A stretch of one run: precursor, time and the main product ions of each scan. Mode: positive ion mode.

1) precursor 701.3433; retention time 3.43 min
[86.0939,6%]; [104.0530,13%]; [136.0769,6%]; [159.0592,33%]; [162.0546,7%]; [189.0685,11%]; [196.0811,7%]; [219.1095,4%]; [220.1341,24%]; [225.1617,6%]; [231.0793,7%]; [245.1880,18%]; [247.1460,7%]; [248.1299,17%]; [267.1170,30%]; [271.1677,5%]; [275.1403,18%]; [276.0690,9%]; [293.0977,100%]; [294.0994,15%]; [295.0996,7%]; [302.1528,10%]; [349.2207,5%]; [385.1364,4%]; [406.1822,17%]; [406.6876,4%]; [496.2245,5%]; [537.2759,8%]; [594.8199,5%]; [622.0331,6%]; [644.0126,13%]

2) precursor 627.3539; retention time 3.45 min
[86.0956,9%]; [110.0684,9%]; [115.0856,7%]; [136.0756,11%]; [138.0676,7%]; [157.0972,8%]; [161.0931,18%]; [162.1019,8%]; [166.0632,22%]; [175.1185,25%]; [183.1495,8%]; [201.1236,12%]; [207.1256,15%]; [209.1385,31%]; [210.1428,7%]; [235.1211,55%]; [236.1228,14%]; [237.1377,12%]; [304.1445,8%]; [334.1849,13%]; [395.2091,14%]; [423.2025,18%]; [424.2078,7%]; [484.7882,22%]; [503.1622,13%]; [522.2705,11%]; [533.3124,43%]; [533.8146,32%]; [534.3149,12%]; [542.0173,8%]; [577.3237,8%]; [585.3702,39%]; [586.3707,11%]; [624.0330,100%]; [625.0397,14%]; [627.3520,41%]

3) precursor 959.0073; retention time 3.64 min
[86.0969,6%]; [101.0700,4%]; [181.0609,4%]; [216.1002,15%]; [228.1352,6%]; [229.1195,12%]; [234.1246,5%]; [246.1471,8%]; [262.1191,7%]; [295.1395,8%]; [313.1520,15%]; [316.1481,11%]; [329.1483,5%]; [333.1768,9%]; [375.2038,5%]; [412.2188,6%]; [413.2007,6%]; [430.2299,100%]; [431.2330,28%]; [446.2441,6%]; [543.3155,6%]; [678.8474,7%]; [785.4069,4%]; [959.0189,6%]

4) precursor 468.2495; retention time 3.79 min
[147.1160,6%]; [150.0533,5%]; [170.0927,9%]; [171.1211,4%]; [212.1305,4%]; [213.1594,5%]; [225.1378,6%]; [241.1302,12%]; [257.0815,5%]; [271.1447,4%]; [284.1574,4%]; [285.1616,16%]; [343.1588,12%]; [344.1180,5%]; [344.1750,100%]; [345.1760,27%]; [346.1727,4%]; [465.2717,13%]; [466.2873,11%]; [468.2468,8%]

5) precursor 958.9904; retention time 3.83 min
[101.0710,3%]; [105.0673,2%]; [157.0971,3%]; [184.1096,3%]; [185.0945,4%]; [189.0866,3%]; [202.1219,2%]; [216.0983,11%]; [228.1339,8%]; [229.1181,8%]; [234.1258,6%]; [246.1466,10%]; [262.1190,8%]; [263.1212,2%]; [285.1615,2%]; [295.1418,11%]; [313.1516,18%]; [314.1646,2%]; [316.1455,3%]; [333.1817,9%]; [343.1581,2%]; [375.2036,6%]; [412.2168,5%]; [413.2050,7%]; [426.2310,4%]; [430.1447,3%]; [430.2307,100%]; [431.2343,21%]; [432.2407,4%]; [447.2443,2%]; [513.2667,2%]; [523.7529,3%]; [543.3120,6%]; [601.2516,2%]; [697.3273,2%]; [758.4092,7%]

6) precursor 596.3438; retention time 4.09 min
[343.1664,42%]; [344.1733,100%]; [345.1761,35%]; [346.1797,5%]; [468.2488,17%]; [469.2553,15%]; [470.2636,11%]; [471.2672,3%]; [593.3308,29%]; [594.3356,14%]; [596.3489,2%]

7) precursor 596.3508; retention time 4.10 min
[271.1433,2%]; [343.1671,43%]; [344.1730,100%]; [345.1771,48%]; [346.1808,7%]; [468.2485,17%]; [469.2541,13%]; [470.2655,29%]; [471.2677,8%]; [593.3310,24%]; [594.3356,13%]; [596.3542,6%]

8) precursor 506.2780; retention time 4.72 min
[133.1019,7%]; [161.1301,9%]; [173.1359,6%]; [213.1695,10%]; [247.1704,5%]; [355.2638,100%]; [356.2682,23%]; [413.2653,39%]; [431.2791,12%]; [443.1906,5%]

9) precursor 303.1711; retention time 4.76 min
[108.0807,3%]; [120.0806,4%]; [122.0599,3%]; [124.0754,5%]; [145.1026,3%]; [146.0945,3%]; [148.0763,11%]; [159.0974,3%]; [166.0857,13%]; [174.0917,3%]; [180.1017,5%]; [185.1275,5%]; [187.1244,4%]; [200.0989,3%]; [213.1035,7%]; [214.1116,6%]; [215.1195,19%]; [215.1570,10%]; [226.1240,6%]; [227.1231,4%]; [228.1271,9%]; [229.1359,8%]; [230.1405,12%]; [243.1503,100%]; [244.1520,15%]; [245.1283,3%]; [245.1537,3%]; [257.1661,4%]; [258.1493,3%]; [267.1531,3%]; [273.1249,2%]; [274.1356,4%]; [285.1624,3%]; [287.1402,4%]; [288.1486,3%]; [303.1715,21%]

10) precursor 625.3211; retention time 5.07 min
[331.9547,2%]; [393.9712,2%]; [413.9770,3%]; [415.9731,3%]; [455.9894,3%]; [475.9966,3%]; [477.9889,6%]; [540.0060,14%]; [541.0078,3%]; [558.0163,4%]; [622.0291,100%]; [623.0327,29%]

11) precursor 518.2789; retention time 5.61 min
[131.0841,3%]; [132.0888,4%]; [355.2625,6%]; [392.2526,4%]; [395.2318,6%]; [396.2330,4%]; [401.2528,4%]; [411.2236,23%]; [412.2239,9%]; [413.2395,22%]; [427.1961,3%]; [429.2315,78%]; [430.2379,21%]; [431.2458,32%]; [432.2567,6%]; [447.2422,97%]; [448.2452,35%]; [449.2585,26%]; [450.2607,13%]; [463.2096,4%]; [465.2542,100%]; [466.2574,29%]; [467.2633,23%]; [468.2793,6%]; [469.2495,6%]; [483.2614,4%]

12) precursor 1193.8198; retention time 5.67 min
[413.2674,100%]; [414.2707,25%]; [415.2743,4%]; [431.2783,3%]; [605.3953,3%]; [605.8973,2%]; [803.5413,12%]; [804.5457,7%]; [805.5480,2%]

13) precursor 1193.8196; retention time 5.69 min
[411.2520,39%]; [412.2575,11%]; [413.2676,100%]; [414.2736,23%]; [415.2703,3%]; [431.2756,4%]; [801.5270,7%]; [802.5187,4%]; [803.5374,10%]; [804.5362,4%]

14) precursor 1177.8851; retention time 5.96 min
[339.2697,6%]; [357.2802,100%]; [358.2835,25%]; [359.2870,4%]; [375.2905,17%]; [376.2939,5%]; [393.3016,2%]; [767.5819,2%]; [785.5923,13%]; [786.5955,8%]

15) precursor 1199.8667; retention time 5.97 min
[357.2799,3%]; [413.2675,36%]; [414.2704,10%]; [415.2830,100%]; [416.2869,26%]; [417.2890,4%]; [433.2935,14%]; [434.2970,4%]; [807.5734,17%]; [808.5773,10%]; [809.5803,3%]

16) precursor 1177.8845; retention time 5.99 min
[339.2698,6%]; [355.2652,2%]; [357.2805,100%]; [358.2837,27%]; [359.2872,4%]; [373.2752,4%]; [375.2908,17%]; [376.2942,5%]; [767.5818,2%]; [783.5770,2%]; [785.5922,11%]; [786.5964,6%]

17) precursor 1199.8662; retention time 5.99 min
[357.2799,2%]; [413.2674,70%]; [414.2708,22%]; [415.2827,100%]; [416.2866,25%]; [417.2885,4%]; [433.2942,13%]; [434.2973,4%]; [805.5569,2%]; [807.5736,18%]; [808.5781,9%]; [809.5802,3%]

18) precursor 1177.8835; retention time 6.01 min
[339.2696,6%]; [355.2651,6%]; [356.2677,2%]; [357.2803,100%]; [358.2836,29%]; [359.2855,4%]; [373.2758,8%]; [374.2781,4%]; [375.2902,15%]; [376.2946,4%]; [783.5772,3%]; [784.5781,3%]; [785.5917,8%]; [786.5951,4%]

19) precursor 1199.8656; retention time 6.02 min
[413.2682,100%]; [414.2711,31%]; [415.2824,56%]; [416.2861,13%]; [433.2934,9%]; [805.5564,2%]; [807.5741,8%]; [808.5794,4%]

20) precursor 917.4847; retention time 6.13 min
[169.0517,4%]; [917.4886,100%]

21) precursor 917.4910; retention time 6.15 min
[170.0527,4%]; [917.4852,100%]

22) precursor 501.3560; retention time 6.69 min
[499.3688,5%]; [501.3549,100%]

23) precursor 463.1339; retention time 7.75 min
[149.0443,9%]; [167.0494,8%]; [207.0335,32%]; [208.0298,5%]; [209.0269,7%]; [223.0178,6%]; [223.0647,33%]; [224.0659,12%]; [225.0435,100%]; [226.0440,27%]; [227.0376,13%]; [265.0216,7%]; [266.9998,7%]; [281.0522,44%]; [282.0567,15%]; [283.0345,16%]; [285.0144,22%]; [297.0839,6%]; [299.0631,90%]; [300.0608,22%]; [301.0608,14%]; [355.0718,11%]

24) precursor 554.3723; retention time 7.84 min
[267.1155,5%]; [311.3016,5%]; [551.6372,22%]; [554.3734,100%]

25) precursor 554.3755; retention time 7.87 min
[311.3044,7%]; [551.6378,19%]; [554.3751,100%]

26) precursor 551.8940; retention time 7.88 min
[389.2429,100%]

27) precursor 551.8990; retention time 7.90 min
[227.1660,75%]; [509.2791,100%]

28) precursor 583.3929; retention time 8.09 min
[115.9666,4%]; [311.3026,4%]; [583.3915,100%]

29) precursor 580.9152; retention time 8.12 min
[578.6604,100%]

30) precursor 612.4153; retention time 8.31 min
[184.8906,5%]; [285.2671,4%]; [612.4134,100%]

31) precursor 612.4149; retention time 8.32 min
[283.2672,3%]; [612.4145,100%]

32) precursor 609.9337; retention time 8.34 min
[283.2672,100%]; [311.3017,62%]; [447.2981,68%]; [505.3396,86%]

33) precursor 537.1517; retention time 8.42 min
[73.0480,13%]; [91.0580,8%]; [149.0431,4%]; [167.0612,6%]; [207.0339,12%]; [223.0663,63%]; [224.0696,4%]; [225.0452,47%]; [226.0444,10%]; [256.2639,10%]; [267.0016,35%]; [268.0007,9%]; [268.9862,7%]; [281.0532,26%]; [282.0544,8%]; [282.2826,4%]; [283.0573,5%]; [285.0098,67%]; [286.0131,13%]; [287.0086,7%]; [299.0641,39%]; [300.0681,11%]; [301.0629,10%]; [355.0723,100%]; [356.0716,31%]; [357.0695,14%]; [359.0326,5%]; [371.1081,12%]; [372.1096,5%]; [373.0919,5%]; [497.2784,10%]

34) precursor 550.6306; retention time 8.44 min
[223.0652,18%]; [224.0650,4%]; [225.0434,13%]; [226.0470,3%]; [266.9978,8%]; [281.0529,8%]; [285.0109,12%]; [299.0617,17%]; [355.0718,37%]; [356.0692,6%]; [550.6313,100%]

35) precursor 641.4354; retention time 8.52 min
[283.2650,11%]; [311.3010,8%]; [391.3054,7%]; [505.3338,4%]; [638.6138,5%]; [641.4368,100%]

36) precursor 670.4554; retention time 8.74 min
[311.2936,7%]; [312.2994,5%]; [670.4549,100%]

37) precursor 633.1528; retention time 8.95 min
[151.0395,1%]; [167.0550,1%]; [223.0625,6%]; [224.0670,4%]; [225.0633,3%]; [226.0442,2%]; [227.0434,2%]; [267.0027,1%]; [268.0082,1%]; [268.9998,2%]; [281.0515,2%]; [282.0545,2%]; [283.0538,1%]; [283.2643,2%]; [285.0142,4%]; [286.0136,2%]; [287.0106,4%]; [299.0618,4%]; [300.0627,3%]; [301.0620,2%]; [342.0248,1%]; [343.0191,2%]; [355.0699,8%]; [356.0724,6%]; [357.0695,12%]; [358.0755,3%]; [359.0341,1%]; [359.0670,2%]; [360.0376,2%]; [361.0292,2%]; [373.1015,3%]; [431.0935,2%]; [633.1487,100%]

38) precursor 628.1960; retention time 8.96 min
[73.0440,6%]; [147.0684,2%]; [149.0436,7%]; [167.0579,5%]; [207.0318,9%]; [223.0647,44%]; [224.0662,10%]; [225.0442,22%]; [226.0469,4%]; [266.9994,24%]; [281.0535,21%]; [282.0531,4%]; [283.0519,3%]; [285.0100,34%]; [286.0135,10%]; [287.0089,8%]; [297.0835,6%]; [298.0790,2%]; [299.0637,44%]; [300.0635,11%]; [301.0572,5%]; [341.0191,12%]; [342.0247,4%]; [355.0724,100%]; [356.0717,35%]; [357.0680,13%]; [358.0702,3%]; [359.0319,22%]; [360.0319,6%]; [361.0303,8%]; [371.1027,22%]; [372.1052,6%]; [373.0879,6%]; [429.0883,11%]; [430.0900,5%]; [445.1234,3%]

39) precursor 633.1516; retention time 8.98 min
[75.0413,1%]; [167.0519,2%]; [207.0325,2%]; [223.0652,4%]; [224.0647,3%]; [225.0502,3%]; [226.0437,4%]; [267.0006,3%]; [268.9959,4%]; [281.0533,4%]; [282.0560,2%]; [283.0524,2%]; [284.0490,1%]; [285.0103,5%]; [286.0101,4%]; [287.0097,6%]; [299.0654,6%]; [300.0633,4%]; [301.0627,4%]; [302.0627,1%]; [341.0201,1%]; [343.0200,1%]; [355.0712,6%]; [356.0707,6%]; [357.0704,14%]; [358.0653,3%]; [359.0275,2%]; [359.0706,2%]; [360.0345,3%]; [361.0274,3%]; [372.1043,1%]; [373.0981,3%]; [431.0904,2%]; [432.0875,1%]; [631.4687,1%]; [633.1503,100%]

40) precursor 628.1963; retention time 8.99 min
[73.0457,6%]; [147.0646,4%]; [149.0453,9%]; [167.0564,6%]; [207.0317,4%]; [223.0651,50%]; [224.0647,12%]; [225.0432,25%]; [226.0431,3%]; [227.0466,5%]; [266.9997,19%]; [267.9996,8%]; [268.9906,4%]; [281.0543,22%]; [282.0518,6%]; [285.0121,44%]; [286.0135,11%]; [287.0080,11%]; [297.0858,7%]; [299.0622,36%]; [300.0642,13%]; [301.0599,7%]; [341.0221,8%]; [342.0232,6%]; [355.0714,100%]; [356.0721,29%]; [357.0716,21%]; [358.0717,6%]; [359.0303,19%]; [360.0301,7%]; [361.0277,5%]; [371.1027,21%]; [372.1052,4%]; [373.0928,10%]; [429.0875,9%]; [430.0984,5%]

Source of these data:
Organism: Acinonyx jubatus
Acquired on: maXis
Study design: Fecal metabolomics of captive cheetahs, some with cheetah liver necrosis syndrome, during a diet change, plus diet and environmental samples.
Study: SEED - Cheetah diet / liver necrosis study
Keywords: cheetah, liver, diet, food, fecal
Repository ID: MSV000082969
